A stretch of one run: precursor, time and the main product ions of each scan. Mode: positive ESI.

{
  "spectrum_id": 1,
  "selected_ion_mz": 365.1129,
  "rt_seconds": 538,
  "mzs": [94.9803, 107.0882, 125.0350, 133.1038, 134.0941, 143.0892, 146.0844, 147.1194, 149.1009, 149.1373, 154.0471, 164.9315, 169.1115, 203.0628, 203.1263, 207.1810, 241.0546, 244.9344, 258.8663, 276.8793, 297.1682, 305.0969, 319.0224, 321.1492, 347.1021, 350.3527, 363.3760, 365.1125],
  "intensities": [9, 13, 10, 12, 8, 12, 10, 12, 7, 7, 10, 6, 8, 10, 8, 9, 8, 9, 10, 11, 10, 9, 11, 9, 15, 5, 7, 100]
}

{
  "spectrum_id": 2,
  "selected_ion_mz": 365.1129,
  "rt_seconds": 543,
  "mzs": [81.0821, 84.0444, 101.0754, 117.0723, 123.0821, 127.0437, 131.0886, 137.1338, 147.0833, 149.1082, 149.1377, 159.1243, 179.1467, 180.1465, 185.0435, 209.1573, 210.1302, 218.8790, 236.8753, 251.0547, 252.1963, 270.1659, 289.2236, 305.0922, 306.1417, 336.3229, 345.2330, 347.0959, 349.8507, 363.3118, 365.1126],
  "intensities": [18, 11, 11, 10, 9, 13, 7, 9, 10, 8, 11, 10, 11, 7, 9, 7, 8, 6, 8, 10, 7, 8, 7, 7, 6, 9, 7, 9, 10, 10, 100]
}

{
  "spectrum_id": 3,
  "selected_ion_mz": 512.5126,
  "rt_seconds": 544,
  "mzs": [88.0794, 96.0528, 101.0734, 102.0940, 121.0680, 131.1000, 139.1221, 149.1034, 153.1332, 177.1202, 191.1121, 200.1989, 228.2390, 256.2686, 256.3102, 257.2719, 257.3111, 270.2737, 274.2791, 275.2972, 283.2689, 284.2780, 298.3312, 307.1269, 311.2954, 315.1995, 367.1147, 382.3504, 403.2036, 404.2077, 418.2687, 453.2658, 459.2671, 500.8306, 509.3853, 512.5145],
  "intensities": [8, 8, 8, 11, 8, 7, 7, 7, 7, 9, 6, 7, 9, 100, 7, 38, 8, 6, 9, 8, 60, 21, 8, 8, 8, 7, 7, 7, 10, 8, 6, 7, 11, 6, 8, 57]
}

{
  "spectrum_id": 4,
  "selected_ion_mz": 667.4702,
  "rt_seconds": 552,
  "mzs": [87.0472, 88.0461, 95.0853, 99.9476, 107.9771, 135.1163, 139.0803, 145.0922, 155.1154, 183.0752, 191.1457, 192.1640, 203.1327, 205.1408, 205.2091, 206.8985, 232.9485, 273.2206, 276.9762, 299.1464, 313.2057, 319.2133, 341.2046, 347.1871, 355.2979, 366.1870, 423.4166, 429.2880, 475.3014, 533.3431, 551.5330, 617.4149],
  "intensities": [100, 17, 16, 15, 21, 17, 20, 15, 16, 15, 16, 17, 45, 17, 16, 17, 16, 16, 18, 16, 16, 27, 21, 15, 16, 23, 15, 22, 31, 27, 19, 16]
}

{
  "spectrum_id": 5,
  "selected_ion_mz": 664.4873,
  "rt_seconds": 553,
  "mzs": [87.0463, 87.0635, 88.0482, 89.0535, 99.0869, 115.0771, 117.0877, 117.1044, 145.0872, 150.0934, 157.1241, 159.1397, 175.1370, 203.1331, 204.1327, 233.1762, 246.0720, 255.1685, 271.1117, 291.2166, 319.2172, 349.2569, 382.9763, 410.2865, 415.2381, 417.2512, 430.2835, 457.2888, 475.2928, 476.2971, 488.3381, 495.1932, 551.5205, 661.4688],
  "intensities": [100, 25, 15, 16, 17, 19, 28, 16, 32, 20, 34, 14, 25, 56, 15, 19, 14, 15, 15, 29, 21, 14, 15, 14, 14, 23, 15, 23, 20, 14, 18, 18, 24, 14]
}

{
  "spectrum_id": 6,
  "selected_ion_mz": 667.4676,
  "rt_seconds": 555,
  "mzs": [87.0464, 95.0910, 99.0828, 101.0996, 117.0928, 118.0922, 145.0882, 175.1414, 200.1272, 203.1309, 231.0316, 233.1773, 249.1657, 255.1667, 256.1744, 256.9736, 261.9659, 277.2340, 291.2285, 299.3180, 319.2181, 341.2097, 342.2151, 365.1199, 399.2566, 417.2469, 429.1089, 451.2923, 476.3272, 533.3424, 551.5127, 591.3981, 592.3961, 623.9716, 646.9374, 665.4562],
  "intensities": [100, 19, 19, 18, 53, 17, 31, 18, 18, 47, 21, 19, 20, 17, 18, 18, 17, 19, 18, 18, 18, 28, 18, 21, 19, 27, 19, 20, 19, 18, 18, 20, 18, 18, 21, 26]
}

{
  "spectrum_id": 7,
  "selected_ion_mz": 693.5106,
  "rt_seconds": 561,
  "mzs": [80.9660, 87.0469, 91.0541, 99.0869, 101.0977, 117.0940, 119.0904, 132.0901, 134.1015, 137.1366, 139.0780, 145.0883, 157.1260, 159.0697, 159.1449, 171.1008, 200.1217, 203.1340, 231.1709, 233.1796, 261.1741, 319.2260, 341.1988, 359.2080, 399.2494, 407.3058, 418.2375, 475.2992, 515.3403, 528.3795, 545.3824, 577.5273, 578.5316, 676.0239, 693.5165],
  "intensities": [13, 100, 13, 13, 13, 48, 24, 11, 13, 12, 12, 26, 24, 11, 12, 13, 12, 69, 12, 25, 16, 14, 17, 12, 14, 14, 12, 22, 11, 12, 12, 17, 13, 14, 16]
}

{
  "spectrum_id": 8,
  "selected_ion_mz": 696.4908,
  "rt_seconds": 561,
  "mzs": [87.0468, 88.0510, 115.0783, 117.0940, 134.1222, 145.0871, 145.1062, 157.1269, 174.9106, 175.1358, 184.0787, 195.1574, 200.1246, 203.1337, 204.1368, 208.2218, 233.1795, 261.1753, 319.2147, 341.2048, 359.2111, 371.2477, 418.2456, 457.2994, 475.2925, 514.4681, 533.3464, 579.5491, 591.3813, 638.4688, 639.4676, 675.4636, 689.4542, 693.5487, 694.5292],
  "intensities": [100, 17, 22, 23, 13, 22, 11, 16, 13, 21, 23, 12, 24, 47, 13, 11, 19, 17, 13, 11, 11, 17, 11, 15, 14, 16, 18, 18, 21, 12, 11, 19, 14, 29, 13]
}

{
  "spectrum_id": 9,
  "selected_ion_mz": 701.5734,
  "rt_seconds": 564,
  "mzs": [184.0786, 185.0806, 250.2579, 262.2587, 500.4861, 698.4675, 698.9706, 699.4708],
  "intensities": [100, 15, 6, 14, 8, 17, 16, 9]
}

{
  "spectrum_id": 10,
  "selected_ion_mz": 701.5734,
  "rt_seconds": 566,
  "mzs": [184.0774, 185.0819, 262.2602, 365.1115, 675.4626, 698.4598, 698.9604, 699.9624],
  "intensities": [100, 7, 8, 10, 6, 12, 9, 7]
}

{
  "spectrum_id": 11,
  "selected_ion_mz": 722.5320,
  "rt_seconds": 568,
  "mzs": [87.0468, 99.0852, 101.0958, 117.0957, 118.0989, 121.0991, 135.0425, 145.0934, 152.0582, 159.1426, 165.1161, 175.1392, 200.1316, 203.1309, 233.1822, 251.1944, 283.2649, 313.7551, 319.2191, 341.2029, 375.2010, 409.1605, 429.2804, 435.2981, 458.2842, 459.8432, 466.3586, 467.1747, 510.3837, 511.3782, 540.4896, 579.2480, 584.4172, 591.3730, 702.5528, 720.5864],
  "intensities": [100, 11, 17, 34, 11, 9, 9, 9, 8, 8, 10, 25, 9, 26, 21, 9, 8, 9, 16, 14, 9, 9, 8, 8, 8, 10, 9, 9, 9, 9, 14, 11, 10, 8, 8, 9]
}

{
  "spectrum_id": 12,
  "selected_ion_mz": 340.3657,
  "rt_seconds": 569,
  "mzs": [85.0300, 88.0779, 95.0873, 97.0299, 97.0651, 105.0739, 107.0887, 109.1060, 121.1057, 125.0012, 144.0976, 147.1225, 149.1340, 151.1085, 151.1501, 163.0865, 171.1270, 177.0997, 177.1765, 184.0813, 184.9415, 185.1011, 191.1349, 193.1299, 197.0255, 224.1822, 236.2342, 261.2816, 264.2752, 326.1756, 338.0253, 338.1606, 338.2337, 338.2941, 338.3499, 340.3670],
  "intensities": [10, 12, 9, 10, 8, 11, 8, 11, 12, 9, 9, 11, 12, 8, 9, 15, 8, 7, 8, 10, 8, 9, 7, 10, 6, 8, 9, 9, 7, 7, 6, 7, 11, 8, 19, 100]
}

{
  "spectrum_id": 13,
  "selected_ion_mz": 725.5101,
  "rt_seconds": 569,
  "mzs": [87.0466, 117.0931, 122.0724, 145.0890, 157.1280, 160.1322, 175.1377, 183.2155, 200.1262, 203.1331, 204.1336, 233.1820, 234.1884, 252.2099, 262.2698, 291.2218, 319.2214, 357.1931, 359.2287, 363.2602, 399.2414, 416.3211, 429.2869, 510.3734, 515.3252, 540.4941, 543.4005, 631.4234, 631.5089, 704.4775, 706.4573],
  "intensities": [100, 55, 22, 40, 31, 19, 37, 18, 42, 82, 27, 37, 17, 18, 18, 23, 17, 20, 18, 17, 19, 19, 24, 22, 19, 23, 17, 20, 18, 33, 20]
}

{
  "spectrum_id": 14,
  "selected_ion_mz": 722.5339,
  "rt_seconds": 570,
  "mzs": [46.9287, 87.0473, 97.0671, 99.0930, 117.0939, 118.0968, 145.0890, 150.1424, 157.1267, 175.1375, 203.1342, 204.1365, 224.1793, 233.1810, 261.1766, 262.2675, 276.6989, 289.2554, 319.2221, 341.2006, 359.2108, 365.1107, 417.2504, 424.3287, 429.2940, 475.2969, 476.2995, 487.3361, 515.3309, 540.4927, 541.4516, 541.5001, 573.3815, 647.4028, 665.4728, 707.4656],
  "intensities": [7, 100, 8, 9, 37, 12, 12, 7, 12, 28, 53, 14, 7, 16, 25, 9, 7, 7, 7, 17, 12, 9, 11, 7, 8, 7, 7, 7, 9, 10, 7, 7, 7, 8, 8, 7]
}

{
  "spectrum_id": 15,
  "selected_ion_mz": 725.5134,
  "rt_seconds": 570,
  "mzs": [87.0465, 88.0509, 99.0828, 117.0933, 118.0967, 145.0900, 146.9842, 157.1259, 175.1391, 176.1445, 200.1257, 203.1348, 204.1395, 229.1549, 233.1820, 261.1778, 262.2604, 291.2228, 349.2678, 359.2184, 399.2442, 475.2946, 531.3292, 533.3517, 591.3892, 649.4398, 650.4155, 664.4832, 689.4731, 704.5009, 707.4886, 722.1686, 723.5522],
  "intensities": [100, 20, 36, 35, 17, 30, 11, 18, 20, 12, 14, 59, 16, 11, 22, 11, 11, 12, 12, 12, 23, 13, 14, 13, 14, 12, 11, 22, 12, 11, 19, 11, 10]
}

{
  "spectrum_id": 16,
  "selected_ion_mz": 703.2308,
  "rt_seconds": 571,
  "mzs": [87.0474, 147.0701, 184.0786, 185.0825, 207.0398, 223.0702, 224.0686, 225.0494, 227.0466, 267.0085, 281.0586, 282.0629, 285.0188, 286.0206, 297.0898, 298.0930, 299.0699, 300.0698, 301.0621, 302.0652, 341.0269, 355.0798, 356.0794, 357.0793, 359.0385, 360.0373, 361.0337, 365.1125, 371.1115, 372.1110, 373.0914, 386.0060, 429.0976, 430.0999, 445.1361, 447.1335],
  "intensities": [7, 5, 100, 7, 6, 24, 6, 13, 5, 10, 8, 6, 14, 6, 7, 4, 21, 7, 6, 7, 10, 40, 19, 5, 14, 9, 7, 14, 10, 6, 5, 4, 4, 8, 7, 7]
}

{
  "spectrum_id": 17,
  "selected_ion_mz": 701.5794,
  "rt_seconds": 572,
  "mzs": [86.1037, 125.0006, 149.0490, 184.0800, 185.0802, 185.1022, 224.0791, 225.0508, 262.2623, 268.9901, 282.0664, 285.0199, 299.0737, 355.0815, 356.0830, 357.0741, 359.0353, 360.0501, 365.1172, 371.1119, 372.1223, 430.1092, 698.9744],
  "intensities": [4, 4, 7, 100, 8, 4, 6, 4, 6, 4, 5, 11, 9, 14, 7, 7, 4, 5, 9, 9, 5, 4, 4]
}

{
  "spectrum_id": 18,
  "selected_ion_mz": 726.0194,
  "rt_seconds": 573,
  "mzs": [87.0472, 88.0514, 115.0754, 117.0958, 118.0976, 139.0791, 145.0910, 157.1281, 175.1365, 179.1520, 184.0847, 200.8938, 203.1358, 229.1461, 232.2835, 261.1799, 319.2257, 341.2082, 359.2162, 365.1172, 417.2673, 418.2711, 457.3263, 465.3445, 468.3304, 483.3909, 515.3424, 573.3724, 591.3871, 592.3782, 622.5829, 665.4954, 707.4719],
  "intensities": [100, 24, 24, 38, 28, 26, 84, 27, 42, 29, 24, 32, 91, 46, 29, 46, 26, 45, 34, 36, 33, 29, 33, 24, 26, 28, 28, 34, 31, 25, 26, 24, 41]
}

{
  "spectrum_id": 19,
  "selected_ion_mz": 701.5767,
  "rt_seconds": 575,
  "mzs": [86.0987, 115.0792, 125.0056, 146.9374, 147.0562, 168.0082, 175.1401, 184.0786, 185.0842, 223.0678, 224.1740, 299.0694, 301.0763, 316.8626, 319.2202, 324.9966, 333.2046, 355.0865, 359.0264, 361.1503, 362.1786, 365.1160, 366.1410, 388.2797, 397.0485, 421.0166, 431.1067, 563.5165, 630.4873, 675.9891, 698.4745, 698.9628, 699.4384, 699.4666, 699.5128, 699.9772],
  "intensities": [7, 6, 6, 7, 6, 6, 7, 100, 15, 13, 8, 14, 7, 7, 12, 8, 6, 7, 6, 7, 6, 19, 7, 6, 7, 6, 6, 6, 6, 7, 20, 12, 22, 23, 11, 6]
}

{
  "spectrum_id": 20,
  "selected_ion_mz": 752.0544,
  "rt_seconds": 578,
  "mzs": [87.0470, 88.0491, 89.0524, 99.0796, 101.1000, 115.0763, 117.0949, 145.0927, 146.0906, 157.1254, 175.1377, 176.1383, 200.1345, 203.1329, 204.1389, 219.1353, 227.1649, 229.1462, 233.1793, 261.1768, 291.2231, 319.2166, 341.2040, 417.2602, 457.2894, 475.2910, 494.3658, 533.3406, 591.3920, 733.4940, 734.0100, 747.4910],
  "intensities": [100, 34, 11, 11, 13, 15, 34, 30, 15, 19, 41, 10, 12, 57, 16, 11, 11, 19, 43, 32, 18, 26, 18, 21, 19, 12, 10, 26, 12, 13, 11, 11]
}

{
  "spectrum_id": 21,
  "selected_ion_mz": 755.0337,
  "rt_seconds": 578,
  "mzs": [87.0468, 99.0828, 101.0975, 115.0795, 117.0943, 145.0913, 157.1265, 175.1354, 200.1279, 203.1334, 204.1346, 229.1462, 255.1696, 261.1731, 262.1813, 277.2267, 291.2296, 319.2177, 321.2210, 341.2011, 359.2140, 360.2079, 407.3220, 417.2547, 457.2866, 473.2817, 475.2922, 533.3464, 551.5124, 591.3730, 592.3879, 617.5273, 649.4186, 707.4724, 733.5139, 734.0132],
  "intensities": [100, 21, 12, 19, 22, 33, 15, 28, 12, 68, 17, 20, 14, 19, 12, 13, 12, 14, 14, 20, 30, 12, 14, 16, 14, 11, 11, 11, 11, 18, 13, 21, 13, 18, 16, 11]
}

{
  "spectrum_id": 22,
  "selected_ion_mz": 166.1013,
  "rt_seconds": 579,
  "mzs": [83.0605, 84.0532, 107.0633, 123.0817, 124.0452, 124.0891, 125.0913, 125.1124, 148.0875],
  "intensities": [8, 6, 12, 5, 5, 100, 28, 6, 5]
}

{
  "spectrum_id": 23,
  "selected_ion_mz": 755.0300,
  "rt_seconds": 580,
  "mzs": [87.0040, 87.0455, 87.0652, 115.0790, 117.0922, 145.0883, 157.1314, 175.1385, 200.1275, 203.1314, 204.1327, 229.1426, 233.1814, 234.1825, 261.1715, 277.1828, 291.2286, 292.2325, 319.2179, 341.2000, 359.2097, 418.2567, 475.2918, 476.3098, 515.3279, 533.3412, 617.5225, 649.4312, 650.4247, 675.4404, 689.4404, 690.4774],
  "intensities": [13, 100, 17, 19, 47, 25, 12, 56, 15, 86, 17, 23, 20, 14, 34, 12, 17, 13, 13, 35, 18, 18, 16, 17, 20, 23, 28, 19, 17, 12, 16, 18]
}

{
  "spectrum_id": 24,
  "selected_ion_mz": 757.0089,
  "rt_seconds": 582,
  "mzs": [87.0471, 110.1145, 115.0753, 117.0910, 155.1935, 157.1238, 164.1174, 179.1555, 203.1311, 205.1393, 229.1485, 233.1714, 255.1656, 258.1685, 277.2208, 319.2154, 332.0984, 333.2042, 335.2577, 341.2892, 343.2692, 359.2069, 363.1056, 365.1071, 475.2902, 488.3467, 533.3331, 592.3764, 603.4272, 617.5157, 618.5235, 675.4528, 705.4372, 733.5158, 734.0170, 757.0051],
  "intensities": [53, 12, 12, 13, 14, 11, 12, 16, 33, 11, 12, 15, 11, 12, 20, 18, 11, 15, 12, 11, 17, 12, 14, 16, 14, 18, 11, 15, 11, 11, 14, 11, 13, 11, 19, 100]
}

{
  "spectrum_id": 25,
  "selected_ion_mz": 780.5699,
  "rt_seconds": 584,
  "mzs": [78.0077, 87.0466, 99.0846, 117.0946, 145.0860, 175.1371, 176.1381, 184.0726, 194.1277, 200.1244, 203.1335, 204.1345, 229.1511, 233.1814, 261.1765, 287.1933, 291.2237, 292.2402, 309.2397, 319.2191, 331.1982, 341.2029, 359.2151, 399.2421, 414.9655, 417.2601, 418.2726, 452.3362, 452.3857, 465.3575, 489.3300, 527.8658, 649.4286, 698.4718, 765.5020, 766.5185],
  "intensities": [15, 100, 15, 79, 19, 40, 28, 17, 16, 19, 82, 24, 27, 38, 42, 15, 16, 15, 17, 27, 15, 22, 16, 17, 15, 25, 17, 23, 16, 15, 15, 14, 25, 23, 22, 18]
}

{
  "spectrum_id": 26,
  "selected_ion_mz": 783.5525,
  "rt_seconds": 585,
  "mzs": [53.0817, 87.0465, 88.0461, 115.0798, 117.0937, 145.0885, 157.1294, 175.1349, 200.1270, 203.1334, 204.1344, 210.0062, 229.1464, 233.1792, 255.1630, 261.1776, 291.2199, 319.2195, 341.1998, 365.1106, 399.2407, 415.2410, 417.2553, 475.2967, 523.3993, 649.4426, 700.4717, 762.8206, 763.0258],
  "intensities": [12, 100, 16, 19, 58, 37, 13, 43, 30, 83, 22, 11, 15, 25, 16, 31, 14, 11, 26, 17, 14, 12, 13, 20, 16, 13, 13, 11, 16]
}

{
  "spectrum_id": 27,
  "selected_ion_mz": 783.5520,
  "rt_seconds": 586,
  "mzs": [58.9404, 87.0459, 101.1014, 104.1078, 117.0940, 118.1011, 145.0924, 164.0163, 175.1371, 200.1291, 203.1316, 204.1363, 229.1463, 233.1804, 234.1819, 255.1634, 261.1757, 262.1833, 291.2199, 319.2193, 341.2025, 365.1107, 399.2352, 417.2555, 435.3052, 457.2914, 531.3260, 534.3488, 649.4270, 762.5077, 762.5449, 763.0181, 765.5392],
  "intensities": [9, 100, 9, 10, 27, 14, 27, 12, 31, 29, 58, 27, 22, 60, 12, 15, 32, 22, 21, 16, 17, 12, 11, 20, 12, 16, 11, 10, 19, 14, 9, 13, 9]
}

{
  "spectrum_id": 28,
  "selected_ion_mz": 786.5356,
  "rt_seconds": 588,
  "mzs": [77.0416, 87.0456, 88.0496, 99.0832, 117.0939, 139.0729, 145.0884, 145.1214, 161.1293, 184.0751, 203.1311, 220.1781, 229.1617, 233.1797, 285.2380, 319.2172, 341.1977, 359.2120, 360.2228, 365.1178, 399.2458, 417.2536, 429.2833, 473.2900, 531.3341, 534.3488, 573.3950, 614.4728, 650.4296, 707.4686, 762.5304, 763.0263, 765.5526, 781.4035, 783.3775, 786.5261],
  "intensities": [16, 44, 40, 19, 13, 13, 21, 13, 13, 17, 30, 13, 15, 15, 14, 16, 20, 19, 13, 23, 26, 22, 15, 14, 14, 13, 21, 14, 21, 18, 19, 23, 16, 13, 14, 100]
}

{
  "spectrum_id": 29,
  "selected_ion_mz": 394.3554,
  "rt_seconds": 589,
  "mzs": [84.0445, 103.0557, 106.0641, 107.0657, 118.9512, 129.0527, 133.0282, 134.0998, 135.1018, 150.0663, 153.0963, 170.1033, 178.0454, 179.0379, 182.0487, 190.1049, 209.2063, 210.1274, 215.1074, 218.2208, 251.1731, 253.1887, 275.1984, 311.7746, 317.9690, 322.2587, 322.3905, 323.2636, 324.2702, 326.0093, 333.9793, 339.9824, 355.2633, 356.3320, 368.6629, 394.3551],
  "intensities": [1, 1, 1, 1, 1, 1, 1, 17, 2, 1, 1, 1, 1, 1, 1, 1, 1, 1, 1, 1, 1, 1, 1, 1, 1, 8, 1, 5, 1, 1, 1, 1, 1, 1, 1, 100]
}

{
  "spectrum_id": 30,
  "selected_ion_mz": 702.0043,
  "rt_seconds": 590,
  "mzs": [87.0457, 97.0648, 99.0817, 100.9875, 101.0135, 101.0974, 117.0945, 157.1046, 157.1273, 158.1343, 176.1401, 184.0773, 185.0845, 193.1541, 195.1485, 215.1750, 217.1708, 231.1643, 252.2708, 264.2743, 264.3242, 265.2833, 282.2833, 310.2461, 315.8103, 365.1137, 365.1483, 367.1357, 372.1599, 487.3374, 503.4949, 603.4219, 649.4672, 681.4983, 681.9701, 699.4637],
  "intensities": [20, 15, 31, 12, 11, 14, 34, 12, 35, 22, 12, 100, 14, 13, 13, 42, 10, 13, 17, 96, 13, 20, 18, 11, 12, 53, 11, 11, 13, 12, 13, 15, 11, 13, 14, 14]
}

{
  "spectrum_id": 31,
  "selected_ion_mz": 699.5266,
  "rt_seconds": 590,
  "mzs": [87.0465, 95.0850, 99.0834, 115.0785, 117.0942, 119.0934, 124.9996, 132.9296, 157.1271, 158.1254, 175.1392, 177.1176, 184.0783, 185.0754, 190.9034, 198.9296, 206.9781, 215.1699, 233.1630, 233.1813, 246.9611, 264.2753, 265.2774, 313.1944, 317.2144, 349.2662, 363.1794, 365.1147, 430.3199, 476.1921, 502.5363, 520.5043, 559.5274, 585.3893, 683.5713, 696.9812],
  "intensities": [37, 14, 16, 27, 27, 16, 14, 14, 40, 21, 15, 16, 100, 14, 14, 14, 16, 22, 15, 25, 16, 89, 23, 14, 14, 14, 14, 52, 15, 14, 14, 17, 16, 16, 14, 14]
}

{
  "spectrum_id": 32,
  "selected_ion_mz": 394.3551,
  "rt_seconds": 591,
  "mzs": [54.0142, 106.0654, 120.0726, 133.0916, 134.0998, 135.1031, 136.1095, 196.0576, 251.1768, 252.1834, 307.2593, 322.2606, 323.2654, 324.2706, 394.3550],
  "intensities": [1, 1, 1, 1, 14, 2, 1, 1, 2, 1, 1, 5, 4, 1, 100]
}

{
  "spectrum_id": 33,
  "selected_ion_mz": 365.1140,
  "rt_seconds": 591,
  "mzs": [47.9610, 91.0576, 95.0869, 105.0755, 109.1056, 119.0639, 123.1152, 131.0863, 145.1010, 147.1167, 149.1349, 161.1404, 163.1518, 173.1361, 175.1572, 177.1705, 185.0607, 189.1631, 197.0833, 199.1230, 199.1483, 203.0556, 208.0605, 241.1658, 243.2108, 244.0362, 257.2378, 284.2952, 285.3084, 290.1473, 297.2609, 305.0892, 326.3467, 347.1064, 348.2722, 365.1132],
  "intensities": [8, 9, 9, 10, 7, 8, 7, 7, 7, 14, 12, 9, 9, 9, 9, 7, 9, 6, 7, 8, 6, 16, 8, 6, 7, 10, 6, 9, 7, 5, 8, 7, 9, 7, 6, 100]
}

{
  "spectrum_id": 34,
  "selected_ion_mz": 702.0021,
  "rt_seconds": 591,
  "mzs": [86.0981, 95.0908, 99.0869, 113.0634, 115.0802, 117.0912, 119.0683, 133.0878, 157.1258, 159.1425, 163.0638, 175.1362, 184.0789, 206.1507, 215.1707, 216.1670, 223.0635, 225.0394, 233.1811, 237.2457, 250.0006, 253.1949, 262.3001, 264.2721, 322.7331, 331.2491, 365.1143, 366.1254, 399.2529, 424.3076, 430.2973, 533.2144, 638.4695, 676.0837, 682.5709, 699.0135],
  "intensities": [20, 22, 38, 20, 15, 28, 16, 15, 77, 15, 17, 23, 100, 26, 23, 23, 15, 15, 24, 15, 17, 17, 16, 40, 16, 15, 40, 20, 15, 17, 18, 15, 16, 18, 18, 15]
}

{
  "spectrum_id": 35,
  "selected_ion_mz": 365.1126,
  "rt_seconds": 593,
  "mzs": [85.0260, 95.0881, 101.0634, 131.0908, 133.1084, 135.1205, 147.1253, 149.0275, 149.0451, 149.1325, 150.1392, 157.1045, 161.1317, 175.1677, 187.1533, 201.1732, 245.1273, 250.1357, 260.0992, 269.2280, 277.2367, 282.0938, 282.3226, 285.2814, 292.8421, 306.0929, 319.0579, 319.8858, 347.1032, 348.2795, 349.1482, 358.9634, 363.3837, 365.1131],
  "intensities": [9, 6, 6, 8, 7, 7, 12, 8, 4, 5, 8, 6, 7, 6, 8, 8, 5, 4, 5, 7, 9, 7, 8, 5, 6, 5, 5, 8, 11, 7, 8, 6, 7, 100]
}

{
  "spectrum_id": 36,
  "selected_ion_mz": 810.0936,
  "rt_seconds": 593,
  "mzs": [76.9089, 87.0460, 88.0502, 108.0883, 115.0792, 117.0939, 118.0964, 139.0728, 145.0893, 157.1239, 175.1373, 176.1373, 200.1274, 203.1333, 204.1360, 215.1702, 233.1788, 258.1679, 261.1815, 291.2260, 292.2403, 301.1706, 316.2058, 319.2187, 342.7589, 359.2116, 371.7877, 399.2422, 417.2504, 439.0148, 533.3585, 586.4288, 592.3969, 640.4449, 645.4756, 807.5416],
  "intensities": [14, 100, 20, 16, 23, 62, 15, 15, 43, 26, 39, 24, 22, 99, 25, 18, 34, 27, 19, 35, 15, 15, 15, 29, 17, 26, 16, 20, 49, 15, 15, 21, 16, 15, 14, 16]
}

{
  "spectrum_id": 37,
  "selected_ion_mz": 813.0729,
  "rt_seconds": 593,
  "mzs": [87.0456, 99.0806, 115.0797, 117.0943, 145.0874, 157.1269, 175.1381, 176.1408, 197.1207, 200.1239, 203.1336, 204.1380, 233.1802, 258.1631, 261.1764, 262.1777, 284.7109, 291.2213, 359.2103, 371.2474, 417.2478, 429.2864, 479.3725, 574.3771, 591.3901, 766.5259, 805.5475, 811.0988],
  "intensities": [100, 13, 18, 24, 19, 23, 19, 10, 10, 44, 68, 16, 18, 23, 21, 11, 14, 15, 19, 14, 18, 10, 11, 15, 10, 12, 14, 10]
}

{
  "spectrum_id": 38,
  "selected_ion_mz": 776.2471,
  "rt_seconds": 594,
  "mzs": [149.0494, 167.0540, 173.1607, 185.0790, 203.1360, 207.0380, 223.0703, 225.0480, 226.0441, 267.0042, 269.0055, 272.2710, 281.0571, 283.0545, 285.0155, 297.0889, 299.0681, 300.0691, 301.0635, 341.0251, 342.0342, 345.0223, 355.0798, 356.0752, 357.0785, 359.0381, 361.0361, 371.1070, 372.1100, 373.1070, 415.0375, 417.0457, 429.0984, 430.0989, 445.1319, 740.9949],
  "intensities": [22, 11, 10, 20, 17, 12, 50, 21, 14, 18, 21, 10, 16, 10, 19, 32, 74, 19, 19, 14, 12, 11, 100, 56, 11, 45, 15, 33, 10, 13, 13, 11, 25, 13, 16, 10]
}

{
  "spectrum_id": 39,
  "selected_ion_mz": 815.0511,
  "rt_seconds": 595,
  "mzs": [87.0469, 145.0933, 200.1268, 203.1329, 241.1071, 261.1768, 282.2775, 316.7434, 319.2162, 341.1993, 342.2117, 359.2090, 371.2511, 417.2565, 473.1859, 475.3125, 488.3457, 531.3276, 533.3390, 591.3846, 707.4666, 708.4609, 752.1627, 765.5093, 791.5352, 805.5353, 815.0497],
  "intensities": [39, 24, 27, 40, 7, 11, 9, 8, 10, 9, 8, 21, 9, 8, 8, 12, 9, 8, 9, 10, 11, 8, 10, 8, 8, 9, 100]
}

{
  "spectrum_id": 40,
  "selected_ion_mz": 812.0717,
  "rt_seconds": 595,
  "mzs": [70.9330, 87.0463, 99.0823, 115.0759, 117.0935, 118.1049, 145.0871, 157.1278, 175.1389, 183.8852, 197.1208, 200.1249, 203.1318, 229.1476, 233.1794, 255.1597, 258.1763, 261.1756, 287.1845, 291.2215, 313.2018, 319.2169, 341.2022, 349.2670, 399.2419, 415.2439, 417.2555, 435.3032, 475.3015, 533.3342, 591.3743, 592.3895, 649.4139, 765.5035, 791.5388, 792.5554],
  "intensities": [9, 100, 20, 21, 38, 9, 33, 25, 27, 10, 13, 28, 73, 20, 37, 10, 14, 27, 9, 14, 10, 15, 14, 10, 15, 9, 17, 13, 12, 11, 9, 13, 14, 18, 10, 10]
}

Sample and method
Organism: Homo sapiens
Acquired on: maXis
Extract: 50% methanol
Material: breast milk
Method: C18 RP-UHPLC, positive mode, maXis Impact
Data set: Breast Milk metabolomics - Solvent Screen - take 2
Tags: human samples, breast milk
